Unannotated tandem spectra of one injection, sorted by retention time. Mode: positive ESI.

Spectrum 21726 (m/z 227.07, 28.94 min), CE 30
225.40 [100%] 83.08 [74%] 181.67 [69%] 179.64 [67%] 126.14 [67%] 84.45 [67%] 68.03 [65%] 65.48 [64%] 104.48 [64%] 111.36 [61%] 116.72 [59%] 55.82 [59%] 58.17 [59%] 156.66 [59%] 76.38 [57%] 88.94 [57%] 61.22 [56%] 63.72 [56%] 195.35 [56%] 50.48 [53%]

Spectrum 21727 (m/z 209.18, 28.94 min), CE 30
70.98 [100%] 115.26 [82%] 62.80 [81%] 77.29 [79%] 61.59 [73%] 111.73 [73%] 92.73 [72%] 62.86 [71%] 62.87 [71%] 135.84 [69%] 107.52 [69%] 150.65 [69%] 77.58 [68%] 112.32 [67%] 66.08 [66%] 62.80 [66%] 65.44 [65%] 54.46 [64%] 62.87 [63%] 148.19 [63%]

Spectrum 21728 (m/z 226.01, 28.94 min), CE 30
68.72 [100%] 71.64 [96%] 91.07 [96%] 107.32 [94%] 96.90 [93%] 85.99 [92%] 161.33 [91%] 114.28 [90%] 81.60 [87%] 68.70 [85%] 68.69 [83%] 65.99 [82%] 183.27 [82%] 66.13 [81%] 66.45 [81%] 54.40 [79%] 174.04 [75%]

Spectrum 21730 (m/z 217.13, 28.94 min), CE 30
77.26 [100%] 74.01 [92%] 68.15 [86%] 77.24 [85%] 80.80 [85%] 65.43 [84%] 97.33 [82%] 68.06 [81%] 69.77 [80%] 164.24 [78%] 58.24 [73%] 62.91 [72%] 62.87 [70%] 143.09 [70%] 117.99 [65%]

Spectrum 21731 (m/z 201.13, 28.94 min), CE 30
74.05 [100%] 65.43 [100%] 97.32 [90%] 62.92 [90%] 102.24 [84%] 62.88 [82%] 70.96 [79%] 68.08 [79%] 73.45 [78%] 65.45 [78%] 68.12 [78%] 68.12 [77%] 52.72 [76%] 62.88 [76%] 62.90 [76%] 70.99 [74%] 93.82 [71%] 52.88 [71%] 66.90 [67%] 65.32 [63%]

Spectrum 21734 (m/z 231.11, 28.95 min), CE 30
220.96 [100%] 220.95 [83%] 89.54 [27%] 202.34 [26%] 62.94 [26%] 89.35 [26%] 89.01 [25%] 65.60 [24%] 92.92 [24%] 92.91 [24%] 103.25 [24%] 84.68 [24%] 136.87 [23%] 53.54 [23%] 146.16 [22%] 60.43 [22%] 194.93 [22%]

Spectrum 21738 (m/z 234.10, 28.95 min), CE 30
224.70 [100%] 63.79 [95%] 224.68 [92%] 85.01 [85%] 65.88 [83%] 63.36 [82%] 138.47 [81%] 81.74 [80%] 160.18 [80%] 164.02 [78%] 93.24 [77%] 68.50 [75%] 59.29 [75%] 81.93 [75%] 77.20 [74%] 60.99 [71%]

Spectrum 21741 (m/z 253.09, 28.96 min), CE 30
222.17 [100%] 222.15 [62%] 65.35 [44%] 80.91 [32%] 193.93 [31%] 94.15 [30%] 70.91 [30%] 62.83 [30%] 70.97 [29%] 77.78 [29%] 86.66 [29%] 52.14 [28%] 120.07 [28%] 221.99 [28%] 180.86 [28%] 99.56 [27%] 134.49 [27%] 88.62 [26%] 92.79 [26%] 62.77 [26%] 178.22 [26%] 54.26 [25%]

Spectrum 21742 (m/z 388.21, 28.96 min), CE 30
222.15 [100%] 196.88 [39%] 61.21 [37%] 68.67 [35%] 74.92 [33%] 103.09 [33%] 388.01 [33%] 85.32 [32%] 69.65 [32%] 349.03 [31%] 237.63 [31%] 363.46 [31%] 273.40 [30%] 145.62 [29%] 67.94 [29%] 296.54 [29%] 74.73 [28%] 154.13 [28%]

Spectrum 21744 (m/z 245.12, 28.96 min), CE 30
223.94 [100%] 77.23 [59%] 65.35 [53%] 144.42 [49%] 102.48 [46%] 56.08 [43%] 119.59 [43%] 73.74 [42%] 81.99 [41%] 60.21 [41%] 151.31 [41%] 238.14 [40%] 55.56 [40%] 102.09 [40%] 93.36 [40%] 110.08 [40%] 168.91 [39%] 65.38 [38%] 151.54 [38%] 102.46 [38%] 60.70 [37%] 50.32 [36%]

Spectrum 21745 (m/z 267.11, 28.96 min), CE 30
225.58 [100%] 68.11 [67%] 171.91 [55%] 108.41 [53%] 195.69 [50%] 206.04 [48%] 65.46 [47%] 65.39 [47%] 65.43 [46%] 62.90 [46%] 85.77 [43%] 56.11 [43%] 90.79 [43%]

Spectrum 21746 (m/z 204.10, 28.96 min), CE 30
102.10 [100%] 136.31 [88%] 70.94 [83%] 57.58 [78%] 77.34 [75%] 84.60 [73%] 80.72 [71%] 57.91 [71%] 61.31 [68%] 78.92 [68%] 59.02 [67%] 66.89 [66%] 98.74 [66%] 61.03 [66%] 62.84 [66%] 145.09 [66%] 62.88 [65%] 62.87 [64%] 54.62 [61%] 53.55 [60%] 57.96 [54%]

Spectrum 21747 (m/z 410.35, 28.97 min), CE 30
221.93 [100%] 77.85 [29%] 60.99 [27%] 88.54 [26%] 194.76 [25%] 61.68 [25%] 65.97 [24%] 362.16 [24%] 60.96 [24%] 225.12 [23%] 53.32 [23%] 233.11 [23%] 221.92 [23%] 310.75 [23%] 60.44 [22%] 131.50 [22%] 66.03 [22%] 81.27 [22%] 78.65 [21%] 53.10 [21%] 54.89 [20%]

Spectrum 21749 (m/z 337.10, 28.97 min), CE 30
222.60 [100%] 162.27 [25%] 84.46 [23%] 81.19 [23%] 56.45 [22%] 307.75 [22%] 322.29 [21%] 68.19 [21%] 125.82 [21%] 54.83 [21%] 138.78 [21%] 160.51 [21%] 52.72 [20%] 50.10 [20%] 85.45 [20%] 65.39 [20%] 65.42 [20%] 62.87 [19%] 215.17 [19%] 62.95 [18%]

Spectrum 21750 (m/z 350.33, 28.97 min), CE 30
220.74 [100%] 301.49 [33%] 211.51 [14%] 174.58 [14%] 71.16 [13%] 80.93 [13%] 323.77 [12%] 57.57 [12%] 61.51 [11%] 168.72 [11%] 77.45 [11%] 68.14 [11%] 59.59 [11%] 131.50 [11%] 53.51 [11%] 63.51 [10%]

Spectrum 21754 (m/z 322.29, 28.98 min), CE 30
223.25 [100%] 301.48 [36%] 204.82 [32%] 158.21 [32%] 50.64 [31%] 277.15 [31%] 119.36 [31%] 193.14 [30%] 59.32 [30%] 53.52 [29%] 50.51 [29%] 168.92 [29%] 68.13 [28%] 67.99 [28%] 140.08 [28%] 60.52 [28%] 69.59 [28%] 85.01 [26%] 65.49 [25%]

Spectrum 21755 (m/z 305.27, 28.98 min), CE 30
223.24 [100%] 225.12 [52%] 102.10 [44%] 66.04 [43%] 85.05 [39%] 170.84 [37%] 130.15 [36%] 210.20 [35%] 169.79 [34%] 71.64 [34%] 174.43 [33%] 155.70 [33%] 63.53 [32%] 249.37 [32%] 69.20 [32%] 145.67 [31%] 97.38 [31%] 173.20 [31%] 91.21 [31%] 123.47 [31%] 85.31 [31%] 110.70 [30%]

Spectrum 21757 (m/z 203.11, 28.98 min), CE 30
61.88 [100%] 62.89 [94%] 55.67 [90%] 65.17 [90%] 92.81 [88%] 125.27 [87%] 65.40 [86%] 74.07 [86%] 143.67 [86%] 115.21 [85%] 92.42 [83%] 71.01 [82%] 71.62 [81%] 156.18 [80%] 108.37 [80%] 62.87 [80%] 82.43 [78%] 59.08 [76%] 130.75 [75%] 53.02 [74%] 54.05 [73%] 53.05 [69%]

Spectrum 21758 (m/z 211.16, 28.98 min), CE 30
80.91 [100%] 63.36 [92%] 77.34 [90%] 80.81 [89%] 73.76 [87%] 78.40 [84%] 149.85 [83%] 84.68 [82%] 104.10 [81%] 107.53 [81%] 65.49 [80%] 67.18 [80%] 56.23 [76%] 91.99 [74%] 77.58 [73%] 59.94 [68%]

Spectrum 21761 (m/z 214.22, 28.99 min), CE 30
68.15 [100%] 62.88 [86%] 62.96 [81%] 77.36 [79%] 60.54 [79%] 50.27 [78%] 56.10 [78%] 77.36 [77%] 154.04 [76%] 150.54 [75%] 60.49 [74%] 50.31 [73%] 130.34 [72%] 77.80 [70%] 84.56 [70%] 65.52 [69%] 75.12 [69%] 104.87 [68%] 62.87 [68%] 103.96 [64%]

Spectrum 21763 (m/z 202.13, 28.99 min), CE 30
74.73 [100%] 102.10 [81%] 65.83 [80%] 72.30 [72%] 61.07 [71%] 151.56 [69%] 55.01 [64%]

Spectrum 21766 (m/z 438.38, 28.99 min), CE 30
223.40 [100%] 77.26 [41%] 301.49 [39%] 62.85 [38%] 232.57 [37%] 226.08 [36%] 65.37 [36%] 60.38 [35%] 58.60 [34%] 120.76 [34%] 199.83 [33%] 302.90 [33%] 183.99 [32%] 185.97 [32%] 193.41 [31%] 87.79 [31%] 278.31 [31%] 73.08 [31%] 254.97 [30%] 56.38 [29%] 240.98 [29%] 150.83 [29%]

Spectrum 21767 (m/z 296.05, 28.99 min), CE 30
216.46 [100%] 178.03 [97%] 133.47 [95%] 116.97 [94%] 58.27 [89%] 51.34 [88%] 216.70 [88%] 84.00 [85%] 62.64 [85%] 60.30 [75%]

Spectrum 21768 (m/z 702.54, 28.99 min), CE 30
223.86 [100%] 68.03 [32%] 67.97 [31%] 69.33 [29%] 65.24 [29%] 59.67 [29%] 273.79 [29%] 356.81 [28%] 161.08 [27%] 419.21 [27%] 65.23 [26%] 58.07 [26%] 182.31 [25%] 52.57 [25%] 65.27 [24%] 58.44 [24%] 82.11 [24%] 66.80 [23%] 54.88 [22%] 65.49 [21%] 57.28 [21%]

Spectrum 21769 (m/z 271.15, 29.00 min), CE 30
225.11 [100%] 223.84 [75%] 223.86 [73%] 74.57 [73%] 225.13 [73%] 96.40 [73%] 93.31 [67%] 182.55 [66%] 177.26 [66%] 76.79 [65%] 90.32 [65%] 63.34 [64%] 87.20 [61%] 56.13 [59%] 65.53 [59%] 65.93 [52%]

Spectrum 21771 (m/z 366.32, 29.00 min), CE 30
301.49 [100%] 62.78 [57%] 351.73 [56%] 65.46 [53%] 122.83 [46%] 70.87 [46%] 68.10 [44%] 351.76 [43%] 347.79 [42%] 107.46 [42%] 62.76 [42%] 65.43 [41%] 89.40 [41%] 302.82 [41%] 308.36 [39%] 364.31 [39%] 111.64 [38%] 66.91 [38%] 60.53 [38%] 285.75 [38%] 81.74 [38%] 62.93 [37%]

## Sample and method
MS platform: Thermo Q Exactive HF-X Orbitrap
Preparation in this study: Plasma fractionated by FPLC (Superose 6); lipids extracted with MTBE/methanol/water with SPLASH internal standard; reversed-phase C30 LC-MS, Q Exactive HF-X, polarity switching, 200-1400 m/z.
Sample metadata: run type: pooled QC; method: reversed phase C30, polarity switching; sec fraction: QC Pool; material: Blood (plasma); sample source: Plasma VLDL Fraction
Title: Lipidomics characterization from plasma VLDL fractions isolated from human PNPLA3 wild type and human PNPLA3(I148M) knock in mice.
